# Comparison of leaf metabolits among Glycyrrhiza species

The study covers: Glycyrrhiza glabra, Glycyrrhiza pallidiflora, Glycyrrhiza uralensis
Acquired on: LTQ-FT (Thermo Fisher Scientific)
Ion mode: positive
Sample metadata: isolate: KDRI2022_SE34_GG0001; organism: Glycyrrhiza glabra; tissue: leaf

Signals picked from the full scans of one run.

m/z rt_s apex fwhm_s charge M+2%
1046.267 1963 5.4e4 8 2 -
667.188 1963 5.2e4 11 - -
342.587 1963 4.7e4 10 2 -
343.092 1963 4.3e4 10 - -
228.393 1963 2.7e4 10 - -
228.397 1963 2.6e4 10 - -
704.172 1964 1.3e5 8 2 -
707.168 1964 1.1e5 11 1 -
1391.371 1964 1.0e5 11 1 29
342.596 1964 1.0e5 11 2 -
1386.416 1964 8.9e4 11 1 33
228.395 1964 6.8e4 11 - -
342.603 1964 6.1e4 13 2 -
228.403 1964 3.8e4 10 - -
649.177 1964 3.5e4 8 1 -
1094.373 1964 2.8e4 10 1 -
410.181 1964 2.7e4 10 - -
535.109 1966 4.6e4 10 - -
723.145 1966 3.0e4 11 1 -
312.581 1968 7.8e4 11 2 -
1309.368 1969 7.2e4 13 1 -
674.161 1969 3.2e4 9 2 -
417.173 1969 2.7e4 15 - -
312.589 1971 1.3e5 12 - -
312.581 1971 1.2e5 12 - -
312.592 1971 5.2e4 12 - -
1271.329 1971 4.1e4 10 - -
208.389 1971 4.0e4 7 - -
543.184 1971 3.5e4 12 - -
208.395 1971 3.0e4 7 - -
479.119 1971 2.8e4 10 - -
352.578 1971 2.7e4 7 - -
235.181 1973 1.0e5 9 - -
647.131 1973 6.9e4 12 1 -
647.148 1973 5.7e4 12 1 -
644.150 1973 5.3e4 7 - -
1175.273 1973 5.2e4 9 1 -
388.160 1973 4.1e4 12 - -
1249.348 1973 3.9e4 10 1 -
538.229 1973 2.6e4 14 - -
379.039 1973 2.6e4 9 - -
573.086 1974 8.3e4 12 1 -
1197.255 1974 4.6e4 9 1 -
208.389 1974 4.1e4 10 - -
440.191 1974 3.1e4 5 - -
625.200 1974 2.9e4 12 - -
633.216 1974 2.7e4 14 - -
655.188 1976 5.3e4 10 1 -
445.146 1976 3.9e4 5 - -
628.260 1976 3.5e4 9 - -
919.252 1976 3.0e4 9 - -
423.165 1976 3.0e4 7 - -
551.095 1976 2.9e4 7 1 -
352.579 1976 2.8e4 7 - -
591.169 1978 1.1e5 9 1 -
569.165 1978 4.8e4 9 - -
235.181 1980 1.0e5 7 - -
632.228 1980 3.1e4 12 1 -
440.179 1980 3.0e4 12 - -
433.100 1983 8.5e4 12 1 -
535.237 1983 5.4e4 15 - -
530.281 1983 4.8e4 22 - -
827.262 1983 4.1e4 9 1 -
715.226 1983 3.2e4 7 - -
737.191 1985 9.6e4 12 1 -
715.174 1985 6.3e4 12 1 -
715.197 1985 5.6e4 14 - -
433.108 1985 4.3e4 12 - -
675.278 1985 2.6e4 15 - -
624.229 1987 1.4e5 12 1 -
949.239 1987 5.3e4 12 1 -
949.203 1987 4.9e4 14 1 17
671.182 1987 4.3e4 12 - -
971.244 1987 4.1e4 10 1 -
629.184 1989 9.9e4 14 1 -
857.272 1989 7.5e4 13 1 -
435.092 1989 5.2e4 12 - -
689.170 1989 5.1e4 12 1 -
308.001 1989 4.6e4 38 - -
589.183 1989 3.4e4 12 - -
505.128 1989 3.0e4 10 - -
810.902 1989 2.6e4 47 - -
235.181 1991 1.1e5 18 - -
635.197 1993 2.6e4 11 - -
235.181 1995 1.1e5 6 - -
235.178 1995 6.4e4 82 - -
519.208 1995 5.3e4 13 - -
691.185 1995 3.9e4 10 - -
1125.686 1995 2.7e4 26 - -
379.039 1995 2.6e4 24 - -
481.228 1995 2.6e4 6 - -
536.234 1996 4.6e4 8 - -
498.238 1996 3.3e4 10 1 -
541.190 1996 3.1e4 10 - -
271.188 1996 3.1e4 25 - -
669.203 1998 7.2e4 14 1 12
463.218 1998 6.5e4 10 - -
741.238 1998 4.1e4 8 - -
272.086 1998 3.4e4 7 - -
925.368 1998 3.3e4 8 - -
